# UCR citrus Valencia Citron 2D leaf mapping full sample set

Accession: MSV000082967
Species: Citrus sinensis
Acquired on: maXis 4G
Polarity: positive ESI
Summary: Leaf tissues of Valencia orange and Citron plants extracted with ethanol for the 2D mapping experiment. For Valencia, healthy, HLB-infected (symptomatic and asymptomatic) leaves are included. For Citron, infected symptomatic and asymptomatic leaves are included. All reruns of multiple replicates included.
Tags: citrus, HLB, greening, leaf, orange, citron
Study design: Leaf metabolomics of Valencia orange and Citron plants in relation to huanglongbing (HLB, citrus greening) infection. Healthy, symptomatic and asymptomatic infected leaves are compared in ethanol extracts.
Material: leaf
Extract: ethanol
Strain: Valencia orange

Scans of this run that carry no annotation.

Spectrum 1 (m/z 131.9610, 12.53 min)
74.936 4.3
91.939 11.9
111.019 10.5
113.940 6.1
121.965 100.0

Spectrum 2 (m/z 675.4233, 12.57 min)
80.947 8.8
92.056 13.6
233.023 7.4
238.885 8.5
258.105 6.6
267.004 8.5
325.840 7.0
389.224 7.7
458.903 7.4
512.721 8.8
519.341 4.8
544.894 5.9
547.399 6.2
628.510 5.1
640.779 8.5
660.534 5.1
672.137 8.8
672.270 4.8
673.454 7.0
675.426 100.0

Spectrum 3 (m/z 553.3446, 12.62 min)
149.119 10.2
190.897 8.4
215.997 10.2
234.207 14.2
245.933 6.2
250.248 12.4
262.257 11.1
267.003 7.1
270.292 12.8
337.886 10.6
342.777 5.8
369.784 5.8
433.401 6.2
441.150 7.1
442.191 8.0
477.303 8.9
479.310 13.3
488.708 8.9
490.330 8.0
491.660 10.2
497.281 100.0
497.669 6.2
498.254 6.2
498.288 17.7
498.337 7.5
499.304 12.4
501.292 5.8
516.471 8.4
531.860 9.3
535.485 6.6
538.315 13.3
550.622 24.8
551.620 9.3

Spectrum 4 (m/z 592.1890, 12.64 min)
149.043 16.2
168.050 12.1
207.034 27.2
222.974 15.0
223.063 57.8
225.044 36.4
226.046 35.3
227.047 12.7
252.062 14.5
260.200 11.0
266.997 13.9
281.052 14.5
284.018 11.0
285.003 25.4
299.056 19.7
300.077 11.6
317.896 12.1
330.958 15.0
335.898 16.2
355.077 16.8
376.086 13.9
388.723 13.9
418.993 34.1
476.314 11.6
486.696 12.1
497.285 20.2
498.281 20.8
503.116 34.7
559.133 24.9
560.143 13.3
561.127 12.1
575.165 100.0
577.170 21.4
589.172 13.9
589.412 22.0
589.793 13.9

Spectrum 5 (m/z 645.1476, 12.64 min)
186.991 4.9
239.095 8.7
240.094 7.9
266.996 6.1
278.945 4.5
282.049 4.3
284.025 4.3
285.011 8.7
288.018 4.7
299.069 8.3
300.065 6.1
301.058 7.9
303.814 3.6
305.969 5.9
308.838 4.7
315.933 3.6
316.011 4.5
337.173 4.5
355.071 9.7
356.078 8.7
357.064 30.8
358.061 6.9
359.085 4.3
373.062 4.9
384.717 3.9
404.970 8.7
502.193 5.9
581.309 3.9
617.109 8.1
619.115 8.3
640.481 4.1
642.143 3.6
642.205 5.3
643.269 4.1
643.424 5.7
645.149 100.0

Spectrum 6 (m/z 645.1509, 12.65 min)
80.948 8.1
195.964 7.5
202.892 10.6
205.077 7.5
206.874 6.1
223.029 5.3
238.009 5.8
241.092 7.2
243.126 6.1
267.001 8.9
279.193 7.5
279.886 5.3
284.811 5.3
287.012 7.8
300.057 5.3
306.035 6.7
355.069 21.9
356.068 16.7
357.063 30.6
358.078 6.9
380.930 5.8
415.091 5.8
419.045 6.1
463.077 6.1
503.091 8.1
566.171 8.6
579.118 18.9
581.519 5.6
582.114 5.6
596.800 6.4
617.136 13.1
619.123 6.4
643.154 8.3
643.412 5.8
643.545 6.1
645.150 100.0

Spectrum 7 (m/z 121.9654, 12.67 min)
103.953 1.5
109.517 6.4
121.965 100.0

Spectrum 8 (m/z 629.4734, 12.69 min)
165.085 8.4
190.900 8.8
191.892 6.6
201.019 10.2
208.892 8.0
209.108 9.1
267.082 6.9
287.003 5.5
288.127 9.5
317.210 7.3
317.871 8.8
321.810 8.4
359.044 10.9
369.086 5.1
370.023 6.2
371.109 6.9
445.108 6.2
446.810 6.9
574.491 7.7
580.362 4.7
596.157 5.1
624.041 5.5
625.942 6.9
626.041 10.9
626.181 24.1
626.263 6.2
626.415 4.0
627.173 23.4
629.474 100.0

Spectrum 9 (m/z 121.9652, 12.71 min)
95.062 4.8
121.965 100.0

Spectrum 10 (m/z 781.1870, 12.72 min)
149.000 1.7
223.066 4.5
224.066 2.7
225.038 3.7
226.042 1.6
227.019 1.5
227.038 1.8
265.023 1.4
267.001 3.5
267.994 3.7
281.047 2.1
285.009 3.1
286.010 2.3
287.010 1.4
297.089 1.4
298.090 2.1
299.066 7.1
300.064 3.4
301.062 4.9
355.073 2.6
356.074 5.4
357.063 3.0
358.067 1.6
359.029 2.5
361.026 2.1
371.100 6.6
372.104 7.1
373.098 4.2
431.081 1.5
445.114 3.2
446.125 2.5
447.115 2.2
507.118 1.5
520.143 1.5
779.502 2.0
781.187 100.0

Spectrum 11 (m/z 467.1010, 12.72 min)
80.951 1.3
123.041 1.3
225.071 1.9
261.177 1.0
299.126 1.2
325.787 1.4
326.978 1.4
327.130 0.9
344.991 1.0
361.030 1.0
362.999 1.1
425.748 0.7
449.137 1.0
465.045 0.7
467.099 100.0

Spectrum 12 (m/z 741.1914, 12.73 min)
91.055 3.6
147.065 4.4
149.044 27.1
167.056 27.6
207.030 5.8
225.042 21.1
226.048 6.0
239.095 30.6
240.095 5.2
265.019 3.7
267.002 6.7
281.051 14.2
282.052 7.5
283.032 10.5
284.027 5.2
285.006 10.2
299.062 100.0
300.060 28.1
301.060 21.9
302.059 6.4
341.014 5.4
342.996 4.2
344.977 11.9
345.976 7.2
355.070 20.8
356.064 4.8
359.030 28.8
360.027 6.5
361.026 5.7
415.035 14.1
429.089 18.0
430.092 9.3
431.079 5.8
503.108 38.2
504.116 11.1
505.097 5.7
